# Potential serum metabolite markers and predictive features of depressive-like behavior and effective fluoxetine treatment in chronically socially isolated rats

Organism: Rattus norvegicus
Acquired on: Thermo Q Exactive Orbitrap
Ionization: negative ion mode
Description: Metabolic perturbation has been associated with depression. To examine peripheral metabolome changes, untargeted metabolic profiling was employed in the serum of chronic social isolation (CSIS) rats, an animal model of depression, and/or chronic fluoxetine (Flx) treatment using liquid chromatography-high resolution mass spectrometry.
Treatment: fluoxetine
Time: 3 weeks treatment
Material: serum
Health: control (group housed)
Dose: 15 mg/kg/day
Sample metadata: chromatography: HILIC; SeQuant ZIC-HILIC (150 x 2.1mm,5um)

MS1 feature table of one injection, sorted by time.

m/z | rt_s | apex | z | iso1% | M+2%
224.763 | 459 | 5.4e5 | - | - | -
379.600 | 459 | 4.9e5 | - | - | -
272.824 | 459 | 4.8e5 | - | - | -
389.668 | 459 | 4.7e5 | - | - | -
391.666 | 459 | 4.3e5 | - | - | -
126.924 | 459 | 4.2e5 | - | - | -
124.926 | 459 | 3.5e5 | - | - | -
449.009 | 459 | 3.5e5 | - | - | -
433.236 | 459 | 3.4e5 | 1 | 27 | -
220.767 | 459 | 3.3e5 | - | - | -
451.006 | 459 | 3.3e5 | - | - | -
180.828 | 459 | 2.7e5 | - | - | -
537.162 | 459 | 2.6e5 | 1 | 37 | 107
184.823 | 459 | 2.5e5 | - | - | -
390.022 | 459 | 2.5e5 | - | - | -
515.160 | 459 | 2.4e5 | - | - | -
513.162 | 459 | 2.4e5 | - | - | -
392.020 | 459 | 2.3e5 | - | - | -
75.009 | 459 | 1.9e5 | - | - | -
369.082 | 459 | 1.8e5 | 1 | 19 | -
226.761 | 459 | 1.5e5 | - | - | -
387.671 | 459 | 1.4e5 | - | - | -
393.664 | 459 | 1.3e5 | - | - | -
304.680 | 459 | 1.2e5 | - | - | -
290.695 | 459 | 1.1e5 | - | - | -
302.681 | 459 | 1.1e5 | - | - | -
257.078 | 459 | 8.0e4 | - | - | -
374.064 | 459 | 7.7e4 | - | - | -
372.066 | 459 | 7.3e4 | - | - | -
345.719 | 459 | 6.3e4 | - | - | -
360.048 | 459 | 6.2e4 | - | - | -
306.678 | 459 | 5.6e4 | - | - | -
309.110 | 459 | 5.4e4 | - | - | -
303.681 | 459 | 5.2e4 | - | - | -
369.613 | 459 | 4.4e4 | - | - | -
788.544 | 459 | 4.1e4 | - | - | -
347.716 | 459 | 4.1e4 | - | - | -
491.159 | 459 | 4.0e4 | - | - | -
305.679 | 459 | 3.6e4 | - | - | -
260.768 | 459 | 3.5e4 | - | - | -
215.770 | 459 | 3.4e4 | - | - | -
339.686 | 459 | 2.9e4 | - | - | -
301.770 | 459 | 2.8e4 | - | - | -
152.995 | 459 | 2.1e4 | - | - | -
258.008 | 462 | 1.0e5 | - | - | -
78.938 | 462 | 1.0e5 | - | - | -
78.916 | 462 | 8.2e4 | - | - | -
78.924 | 462 | 7.5e4 | - | - | -
215.002 | 462 | 6.1e4 | - | - | -
80.909 | 462 | 6.1e4 | - | - | -
409.236 | 462 | 5.9e4 | - | - | -
303.786 | 462 | 5.8e4 | - | - | -
134.001 | 462 | 2.5e4 | - | - | -
226.847 | 462 | 2.4e4 | - | - | -
89.008 | 462 | 2.1e4 | - | - | -
437.267 | 462 | 1.8e4 | - | - | -
407.220 | 462 | 1.8e4 | - | - | -
287.008 | 465 | 3.7e5 | - | - | -
285.707 | 465 | 2.6e5 | - | - | -
447.059 | 465 | 1.3e5 | - | - | -
238.039 | 465 | 2.0e4 | - | - | -
492.346 | 469 | 5.0e5 | - | - | -
365.135 | 469 | 3.1e5 | 1 | 19 | -
170.998 | 469 | 3.1e5 | - | - | -
274.003 | 469 | 2.0e5 | - | - | -
206.790 | 469 | 1.7e5 | - | - | -
187.038 | 469 | 1.6e5 | - | - | -
135.031 | 469 | 1.2e5 | - | - | -
204.792 | 469 | 1.1e5 | - | - | -
208.787 | 469 | 9.1e4 | - | - | -
144.031 | 469 | 8.1e4 | - | - | -
553.102 | 469 | 7.0e4 | - | - | -
231.811 | 469 | 5.3e4 | - | - | -
201.822 | 469 | 5.1e4 | - | - | -
199.824 | 469 | 4.5e4 | - | - | -
207.995 | 472 | 1.6e5 | - | - | -
304.013 | 472 | 1.4e5 | - | - | -
197.808 | 472 | 1.2e5 | - | - | -
491.134 | 472 | 1.1e5 | - | - | -
180.814 | 472 | 1.1e5 | - | - | -
223.000 | 472 | 7.2e4 | - | - | -
416.995 | 472 | 5.5e4 | - | - | -
434.022 | 472 | 4.4e4 | - | - | -
337.039 | 472 | 3.4e4 | - | - | -
265.093 | 472 | 3.4e4 | - | - | -
180.879 | 472 | 2.6e4 | - | - | -
82.030 | 472 | 1.5e4 | - | - | -
156.068 | 472 | 1.1e4 | - | - | -
178.816 | 475 | 2.5e5 | - | - | -
262.129 | 475 | 1.6e5 | - | - | -
106.982 | 475 | 1.6e5 | - | - | -
176.818 | 475 | 1.5e5 | - | - | -
305.055 | 475 | 1.4e5 | - | - | -
188.094 | 475 | 1.3e5 | - | - | -
144.104 | 475 | 1.2e5 | - | - | -
155.875 | 475 | 1.0e5 | - | - | -
125.992 | 475 | 9.3e4 | - | - | -
94.982 | 475 | 5.1e4 | - | - | -
157.873 | 475 | 4.7e4 | - | - | -
122.977 | 475 | 3.5e4 | - | - | -
93.010 | 475 | 3.5e4 | - | - | -
163.909 | 475 | 2.6e4 | - | - | -
203.038 | 475 | 2.2e4 | - | - | -
94.005 | 475 | 1.9e4 | - | - | -
229.937 | 475 | 1.7e4 | - | - | -
147.031 | 478 | 3.8e5 | - | - | -
89.028 | 478 | 3.7e5 | - | - | -
369.061 | 478 | 3.6e5 | - | - | -
346.081 | 478 | 3.5e5 | - | - | -
86.000 | 478 | 2.5e5 | - | - | -
526.294 | 478 | 2.4e5 | 1 | 33 | -
528.309 | 478 | 1.5e5 | - | - | -
160.041 | 478 | 1.2e5 | - | - | -
66.010 | 478 | 9.1e4 | - | - | -
89.015 | 478 | 7.8e4 | - | - | -
313.093 | 478 | 3.5e4 | - | - | -
193.072 | 478 | 3.1e4 | - | - | -
387.286 | 478 | 3.0e4 | - | - | -
126.021 | 478 | 2.8e4 | - | - | -
167.003 | 478 | 2.4e4 | - | - | -
159.870 | 478 | 1.7e4 | - | - | -
221.067 | 478 | 1.6e4 | - | - | -
69.009 | 478 | 1.6e4 | - | - | -
99.927 | 478 | 1.4e4 | - | - | -
166.019 | 478 | 1.3e4 | - | - | -
266.088 | 482 | 4.9e5 | - | - | -
306.058 | 482 | 2.8e5 | - | - | -
258.056 | 482 | 2.5e5 | - | - | -
494.325 | 482 | 2.1e5 | - | - | -
239.077 | 482 | 2.1e5 | - | - | -
220.083 | 482 | 1.4e5 | - | - | -
300.009 | 482 | 1.4e5 | - | - | -
255.080 | 482 | 1.3e5 | - | - | -
310.114 | 482 | 1.3e5 | - | - | -
173.010 | 482 | 1.3e5 | - | - | -
302.006 | 482 | 1.3e5 | - | - | -
89.003 | 482 | 1.2e5 | - | - | -
506.325 | 482 | 6.9e4 | - | - | -
645.305 | 482 | 6.2e4 | - | - | -
138.032 | 482 | 5.5e4 | - | - | -
508.340 | 482 | 4.3e4 | - | - | -
160.898 | 482 | 4.3e4 | - | - | -
140.987 | 482 | 3.5e4 | - | - | -
140.036 | 482 | 2.7e4 | - | - | -
208.055 | 482 | 2.4e4 | - | - | -
110.026 | 482 | 2.3e4 | - | - | -
430.031 | 482 | 2.1e4 | - | - | -
165.907 | 482 | 2.1e4 | - | - | -
77.016 | 482 | 1.7e4 | - | - | -
325.184 | 482 | 1.7e4 | - | - | -
311.168 | 482 | 1.7e4 | - | - | -
121.006 | 482 | 1.7e4 | - | - | -
325.076 | 482 | 1.6e4 | - | - | -
110.001 | 482 | 1.6e4 | - | - | -
211.037 | 482 | 1.6e4 | - | - | -
138.972 | 482 | 1.5e4 | - | - | -
84.991 | 482 | 1.4e4 | - | - | -
285.062 | 485 | 2.6e5 | - | - | -
308.077 | 485 | 9.7e4 | - | - | -
253.035 | 485 | 7.0e4 | - | - | -
255.232 | 485 | 5.6e4 | - | - | -
643.289 | 485 | 5.3e4 | - | - | -
66.592 | 485 | 4.2e4 | - | - | -
268.997 | 485 | 3.2e4 | - | - | -
265.148 | 485 | 3.2e4 | - | - | -
232.932 | 485 | 3.0e4 | - | - | -
194.083 | 485 | 1.8e4 | - | - | -
138.861 | 485 | 1.7e4 | - | - | -
157.052 | 485 | 1.6e4 | - | - | -
99.046 | 485 | 1.4e4 | - | - | -
410.149 | 485 | 1.3e4 | - | - | -
191.995 | 485 | 1.3e4 | - | - | -
595.289 | 488 | 4.9e5 | - | - | -
129.057 | 488 | 4.7e5 | - | - | -
171.115 | 488 | 3.9e5 | - | - | -
132.869 | 488 | 3.9e5 | - | - | -
242.052 | 488 | 3.5e5 | - | - | -
231.932 | 488 | 3.1e5 | - | - | -
274.003 | 488 | 3.0e5 | - | - | -
438.262 | 488 | 2.9e5 | - | - | -
450.263 | 488 | 2.9e5 | - | - | -
134.866 | 488 | 2.4e5 | - | - | -
447.060 | 488 | 1.4e5 | 1 | 14 | -
89.047 | 488 | 1.1e5 | - | - | -
136.864 | 488 | 1.1e5 | - | - | -
165.079 | 488 | 1.0e5 | - | - | -
187.943 | 488 | 5.4e4 | - | - | -
152.987 | 488 | 5.1e4 | - | - | -
277.073 | 488 | 4.5e4 | - | - | -
100.005 | 488 | 2.5e4 | - | - | -
115.022 | 488 | 2.2e4 | - | - | -
205.072 | 488 | 2.0e4 | - | - | -
361.150 | 488 | 2.0e4 | - | - | -
103.005 | 488 | 1.9e4 | - | - | -
137.988 | 488 | 1.9e4 | - | - | -
285.942 | 488 | 1.7e4 | - | - | -
362.875 | 488 | 1.5e4 | - | - | -
390.870 | 488 | 1.3e4 | - | - | -
189.041 | 488 | 1.2e4 | - | - | -
109.042 | 488 | 1.2e4 | - | - | -
